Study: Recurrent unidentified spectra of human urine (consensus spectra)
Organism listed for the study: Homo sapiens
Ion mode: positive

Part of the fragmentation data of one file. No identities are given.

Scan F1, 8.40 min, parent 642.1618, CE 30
466.1295 43
422.1390 62
404.1283 112
395.0770 24
377.0661 195
363.0868 74
339.0867 61
333.0766 36
321.0760 392
303.0655 133
290.0341 34
277.0862 306
260.0596 29
259.0757 999

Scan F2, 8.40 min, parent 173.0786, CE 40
160.0284 98
158.0126 36
142.0178 201
140.0020 22
134.0125 24
131.9744 23
131.0856 21
124.0072 40
122.0194 37
117.0700 24
116.9663 45
116.0020 20
115.0543 22
108.9140 24
106.9665 22
99.0034 24
92.0578 80
91.0545 999
90.9479 28
90.9034 107
83.0605 25
72.9372 24
56.9650 349

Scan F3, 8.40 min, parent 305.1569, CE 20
304.5916 999

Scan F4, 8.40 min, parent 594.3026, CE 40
432.2492 180
114.0663 999

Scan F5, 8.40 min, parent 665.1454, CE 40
321.0764 51
282.9913 23
277.0865 310
260.0601 59
259.0759 999
206.0492 42
203.0344 23
192.0336 27
160.0284 23

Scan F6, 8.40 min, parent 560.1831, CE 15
553.1875 37
428.1269 999
419.1215 28

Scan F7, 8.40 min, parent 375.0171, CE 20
375.0176 61
351.9662 31
351.0061 177
332.9955 999
314.9849 192
313.0716 106
295.0606 277
295.0263 32
272.0091 97
271.0492 265
253.0386 532
235.0281 69
217.0386 97
199.0967 21
182.0895 70
181.0861 84

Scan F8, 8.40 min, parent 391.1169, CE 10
391.1176 28
374.0903 80
199.0609 68
198.0575 999

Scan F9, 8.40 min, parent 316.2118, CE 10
316.2118 999
275.0329 6
257.1382 11
231.0214 20
155.1063 5
105.0330 7

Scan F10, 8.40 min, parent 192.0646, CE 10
192.0647 310
146.0594 999

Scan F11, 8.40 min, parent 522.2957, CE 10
522.2955 999
513.7833 10
456.7702 8
456.2695 15
345.2121 7
328.1855 16
246.1445 45
213.1595 86
185.1645 54
133.0604 163

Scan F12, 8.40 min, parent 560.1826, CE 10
560.1832 200
553.1881 40
428.1274 999
427.1329 44
287.1005 22
265.1182 22

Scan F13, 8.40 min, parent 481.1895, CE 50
305.1573 999

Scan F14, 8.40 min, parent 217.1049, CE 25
217.1050 999
194.0014 11
91.0544 9
74.0967 9

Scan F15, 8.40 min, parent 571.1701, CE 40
299.0716 33
281.0793 286
264.0527 68
263.0687 999
258.0448 53
222.0421 24
210.0421 67
196.0265 62
192.0318 31
164.0213 64
146.0108 40
138.0057 22
119.9951 27

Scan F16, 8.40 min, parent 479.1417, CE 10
479.1413 999
462.1709 62
395.1273 6
377.1173 19
363.0867 20
344.1285 84
321.0758 18
321.0392 26
303.1088 15
259.0761 33

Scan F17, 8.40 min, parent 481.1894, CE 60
305.1571 999
234.0210 22
164.9996 24

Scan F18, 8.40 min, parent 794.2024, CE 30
567.1771 25
479.1977 44
395.1282 49
377.1178 35
345.1128 27
344.1283 239
339.0863 39
321.0759 238
303.0653 59
287.1005 32
277.0860 346
259.0755 999

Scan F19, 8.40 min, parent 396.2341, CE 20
220.0968 20
114.0664 999

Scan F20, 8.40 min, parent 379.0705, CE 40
293.0586 107
275.0480 223
234.0215 999
232.0422 148
214.0316 37
209.0137 61
208.0058 189
203.1181 46
200.9960 26
191.0030 153
189.9954 24
175.0166 34
165.0000 83
157.9902 119
115.0698 61
114.0665 259
91.0545 20

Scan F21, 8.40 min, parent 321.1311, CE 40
277.0959 159
256.0491 26
251.0805 127
241.0449 177
238.0394 33
236.0228 113
233.0697 709
231.0541 48
226.0214 110
218.0130 45
212.0594 70
209.9742 34
207.0541 728
194.0489 80
189.0435 787
187.0279 36
181.0385 93
166.9999 58
163.0278 999
145.0646 52
145.0172 303
143.0014 31
137.0122 67
130.0650 30
119.0017 290
100.9911 108
91.0542 25
56.9648 82

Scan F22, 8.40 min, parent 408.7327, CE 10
408.7325 999
399.7257 11
368.0382 10
363.0985 9
361.2194 18
359.1986 14
350.6938 12
350.1939 23
328.1867 18
328.1161 15
324.0490 10
233.1189 8
214.1634 26
213.1599 230
186.1682 16
185.1651 209
114.0665 8
86.0966 10
72.0810 32

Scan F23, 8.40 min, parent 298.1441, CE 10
298.1441 999
256.1335 6

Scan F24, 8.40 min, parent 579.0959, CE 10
579.0954 999
499.1388 266
321.0757 10

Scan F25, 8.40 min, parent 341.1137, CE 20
341.1175 51
299.0919 120
297.1234 94
281.0814 32
280.0971 35
274.0727 37
273.1125 145
256.0619 263
255.1019 999
238.0752 21
237.0913 547
189.0197 25
165.0538 72

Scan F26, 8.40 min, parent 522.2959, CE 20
522.2961 91
472.7634 24
442.2721 30
416.2197 28
400.2291 21
399.7269 44
345.2132 34
328.1869 77
246.1446 113
229.1176 25
214.1633 57
213.1594 553
186.1680 80
185.1645 999
178.2287 25
133.0604 388
86.0961 257
72.0804 197

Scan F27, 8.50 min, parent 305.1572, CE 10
283.0121 516
262.0161 762
205.0971 999

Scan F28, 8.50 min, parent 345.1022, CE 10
345.1015 999
340.4079 14
333.2513 15
328.2057 16
327.0867 14
327.0454 69
322.0776 29
321.9546 29
302.9836 24
301.1053 22
284.1779 53
283.1742 46
278.8394 15
265.0158 20
260.2493 13
260.0788 13
257.0498 88
213.0227 18
187.0078 29
116.0704 13
82.0169 7
77.0177 14
64.9577 8
51.9411 8

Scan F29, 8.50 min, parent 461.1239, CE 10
461.1237 999
441.1877 18
408.4959 18
376.4074 19
367.6848 19
338.3150 20
315.8767 17
281.2341 15
269.1255 23
160.0145 19
79.9439 16
73.9440 18

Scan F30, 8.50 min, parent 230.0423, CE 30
208.0054 999
206.9977 703
205.9902 209
204.9819 169
201.0421 168
188.9868 174
185.0956 223
184.0964 238
181.0967 887
179.0025 299
150.9838 305
142.0857 337
142.0070 223
140.0160 208
137.0591 637
125.0703 391
121.9721 214
117.0844 467
114.9708 189
114.0655 524
109.0641 501
105.0328 341
101.9630 222
84.9589 317
81.0691 311
70.0643 386
56.9639 293
55.9334 240
